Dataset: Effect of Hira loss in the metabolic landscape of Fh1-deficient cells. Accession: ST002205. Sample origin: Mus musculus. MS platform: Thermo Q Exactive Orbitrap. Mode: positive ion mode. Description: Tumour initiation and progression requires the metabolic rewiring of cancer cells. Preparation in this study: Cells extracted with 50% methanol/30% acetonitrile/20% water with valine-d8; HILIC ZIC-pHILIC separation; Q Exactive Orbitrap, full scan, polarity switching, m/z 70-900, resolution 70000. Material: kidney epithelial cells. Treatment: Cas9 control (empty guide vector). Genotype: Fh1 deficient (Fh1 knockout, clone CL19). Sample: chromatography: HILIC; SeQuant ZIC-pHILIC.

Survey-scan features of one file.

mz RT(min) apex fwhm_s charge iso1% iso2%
158.154 9.59 4.1e5 12 - - -
130.086 9.59 3.5e5 10 - - -
136.087 9.59 3.4e5 14 - - -
286.201 9.59 3.4e5 6 - - -
385.196 9.59 3.2e5 13 - - -
128.082 9.59 3.0e5 13 - - -
135.101 9.59 2.9e5 17 - - -
426.181 9.59 2.6e5 17 - - -
469.703 9.59 2.5e5 15 - - -
200.173 9.59 2.5e5 12 - - -
428.274 9.59 2.4e5 5 - - -
658.248 9.59 2.4e5 16 - - -
117.091 9.59 2.3e5 7 - - -
309.129 9.59 2.2e5 8 - - -
94.065 9.59 2.0e5 14 - - -
146.092 9.61 9.4e5 9 - - -
167.101 9.61 5.4e5 36 - - -
195.122 9.61 3.5e5 15 - - -
177.054 9.61 3.3e5 16 - - -
244.118 9.61 3.2e5 17 - - -
550.708 9.61 3.1e5 8 - - -
336.180 9.61 2.6e5 10 - - -
216.094 9.61 2.5e5 14 - - -
339.620 9.63 5.1e5 17 - - -
125.090 9.63 4.4e5 20 - - -
212.072 9.63 4.0e5 17 - - -
402.128 9.63 3.2e5 10 - - -
425.177 9.65 1.3e6 27 - - -
536.164 9.65 7.5e5 16 - - -
684.201 9.65 3.3e5 10 - - -
300.201 9.65 2.2e5 17 - - -
315.127 9.65 2.1e5 7 - - -
380.145 9.67 6.3e5 8 - - -
151.048 9.69 7.8e5 6 - - -
89.071 9.69 4.9e5 11 - - -
147.066 9.71 1.5e6 14 - - -
130.033 9.71 7.1e5 7 - - -
293.145 9.73 1.5e6 16 - - -
82.065 9.73 2.3e5 7 - - -
185.032 9.75 7.4e5 10 - - -
152.032 9.75 6.3e5 9 - - -
172.073 9.75 3.1e5 13 - - -
89.540 9.75 2.8e5 15 - - -
340.153 9.77 1.2e6 15 - - -
80.049 9.77 5.9e5 6 - - -
75.031 9.77 2.7e5 14 - - -
112.039 9.78 3.3e5 21 - - -
130.043 9.80 2.1e6 15 - - -
130.056 9.80 2.0e6 14 - - -
133.061 9.80 1.5e6 3 - - -
88.076 9.80 1.5e6 9 - - -
147.064 9.80 1.2e6 8 - - -
130.042 9.80 1.1e6 15 - - -
131.056 9.80 1.0e6 6 - - -
132.056 9.80 9.6e5 11 - - -
170.061 9.80 6.7e5 14 - - -
148.060 9.80 5.7e5 13 - - -
149.077 9.80 4.1e5 9 - - -
130.066 9.80 3.6e5 14 - - -
149.076 9.80 3.5e5 10 - - -
224.185 9.80 2.2e5 27 - - -
85.052 9.84 6.7e5 12 - - -
236.073 9.84 5.6e5 9 - - -
384.220 9.84 4.8e5 3 - - -
394.188 9.84 4.6e5 8 - - -
212.076 9.86 6.7e5 20 - - -
577.196 9.86 2.3e5 10 - - -
406.202 9.88 5.5e5 43 - - -
343.164 9.88 4.5e5 3 - - -
147.030 9.88 4.5e5 5 - - -
360.149 9.90 7.7e5 12 - - -
90.057 9.90 4.3e5 9 - - -
152.032 9.90 3.8e5 7 - - -
576.192 9.92 1.6e6 12 - - -
190.118 9.92 4.4e5 15 - - -
315.127 9.92 3.7e5 8 - - -
72.045 9.94 4.4e5 12 - - -
156.138 9.94 4.0e5 12 - - -
221.138 9.94 2.8e5 29 - - -
131.056 9.94 2.1e5 6 - - -
246.181 9.96 8.3e5 9 - - -
416.055 9.96 5.3e5 9 - - -
187.127 9.96 4.7e5 26 - - -
87.055 9.96 4.1e5 8 - - -
418.052 9.96 4.0e5 9 - - -
131.081 9.96 4.0e5 10 - - -
286.201 9.96 3.7e5 7 - - -
245.149 9.96 3.5e5 8 - - -
232.117 9.96 3.0e5 10 - - -
127.086 9.96 2.9e5 8 - - -
191.040 9.96 2.7e5 7 - - -
87.044 9.98 2.3e6 12 - - -
88.076 9.98 2.1e6 10 - - -
128.070 9.98 5.3e5 16 - - -
186.221 9.98 4.9e5 10 - - -
472.264 9.98 4.4e5 10 - - -
141.113 9.98 4.4e5 12 - - -
142.086 9.98 3.7e5 12 - - -
212.072 9.98 3.5e5 10 - - -
205.143 9.98 3.5e5 6 - - -
168.044 9.98 2.7e5 7 - - -
253.179 9.98 2.7e5 9 - - -
385.196 9.98 2.5e5 8 - - -
332.185 10.00 4.5e5 16 - - -
610.183 10.00 3.9e5 10 - - -
97.040 10.00 3.4e5 12 - - -
130.159 10.00 3.1e5 9 - - -
212.121 10.00 2.7e5 13 - - -
246.133 10.00 2.4e5 8 - - -
486.280 10.00 2.4e5 7 - - -
163.053 10.00 2.3e5 29 - - -
187.107 10.02 1.0e6 69 - - -
98.983 10.02 4.6e5 13 - - -
212.129 10.02 4.4e5 8 - - -
297.159 10.02 3.7e5 8 - - -
100.076 10.02 3.6e5 15 - - -
304.161 10.02 3.0e5 7 - - -
212.058 10.02 2.9e5 10 - - -
325.126 10.02 2.6e5 10 - - -
308.196 10.02 2.3e5 8 - - -
326.159 10.02 2.3e5 8 - - -
111.092 10.02 2.1e5 6 - - -
316.161 10.03 6.0e5 21 - - -
113.090 10.03 5.3e5 21 - - -
139.050 10.03 4.2e5 15 - - -
244.118 10.03 2.6e5 13 - - -
202.180 10.03 2.3e5 8 - - -
685.201 10.03 2.1e5 14 - - -
101.060 10.05 3.8e5 22 - - -
299.161 10.05 2.7e5 8 - - -
170.092 10.05 2.6e5 26 - - -
317.154 10.05 2.6e5 17 - - -
112.076 10.05 2.4e5 7 - - -
205.037 10.05 2.3e5 10 - - -
227.139 10.05 2.3e5 10 - - -
151.086 10.05 2.2e5 23 - - -
170.081 10.05 2.1e5 13 - - -
294.133 10.05 2.1e5 10 - - -
84.044 10.07 2.4e6 14 - - -
329.173 10.07 1.5e6 8 1 15 -
158.081 10.07 5.1e5 36 - - -
188.958 10.07 3.8e5 7 - - -
300.194 10.07 3.4e5 10 - - -
174.992 10.07 2.6e5 6 - - -
240.170 10.07 2.5e5 13 - - -
198.112 10.07 2.3e5 12 - - -
231.133 10.09 5.9e5 38 - - -
810.131 10.09 5.3e5 12 - - -
225.134 10.09 4.8e5 25 - - -
185.092 10.09 3.4e5 5 - - -
537.165 10.09 2.6e5 9 - - -
251.069 10.11 1.9e6 13 - - -
236.073 10.11 5.7e5 20 - - -
98.983 10.11 4.9e5 5 - - -
445.666 10.11 4.3e5 9 - - -
161.092 10.11 3.5e5 8 - - -
173.092 10.11 3.2e5 21 - - -
867.338 10.11 3.2e5 8 - - -
405.199 10.11 3.0e5 10 - - -
129.138 10.11 2.8e5 20 - - -
462.157 10.11 2.4e5 6 - - -
175.108 10.11 2.2e5 19 - - -
672.224 10.11 2.1e5 5 - - -
111.074 10.13 4.6e5 7 - - -
156.083 10.13 4.3e5 16 - - -
403.147 10.13 2.4e5 14 - - -
117.066 10.15 1.1e6 12 - - -
235.634 10.15 7.2e5 10 - - -
156.070 10.15 5.0e5 6 - - -
550.708 10.15 4.9e5 9 - - -
252.048 10.15 3.3e5 13 - - -
215.094 10.17 2.1e6 102 - - -
634.269 10.17 2.1e6 12 1 24 18
212.108 10.17 1.8e6 74 - - -
381.145 10.17 1.5e6 27 - - -
405.172 10.17 7.4e5 17 - - -
339.620 10.17 7.3e5 12 - - -
344.227 10.17 3.3e5 23 - - -
105.794 10.17 3.2e5 10 - - -
317.137 10.19 1.2e6 10 - - -
402.143 10.19 9.7e5 35 - - -
157.074 10.19 7.9e5 19 - - -
126.102 10.19 4.9e5 26 - - -
92.070 10.19 3.7e5 8 - - -
388.253 10.19 3.2e5 20 - - -
122.096 10.19 2.6e5 8 - - -
88.039 10.21 1.8e6 12 - - -
461.138 10.21 9.7e5 15 1 11 -
275.103 10.21 6.6e5 15 - - -
183.078 10.21 3.3e5 7 - - -
402.039 10.21 2.9e5 7 - - -
118.061 10.23 2.3e6 9 - - -
329.148 10.23 9.7e5 9 - - -
207.124 10.23 8.3e5 82 - - -
455.252 10.23 8.2e5 10 - - -
447.690 10.23 5.3e5 10 - - -
156.083 10.23 4.6e5 14 - - -
219.174 10.23 4.5e5 60 - - -
205.143 10.23 3.7e5 8 - - -
216.094 10.23 3.0e5 38 - - -
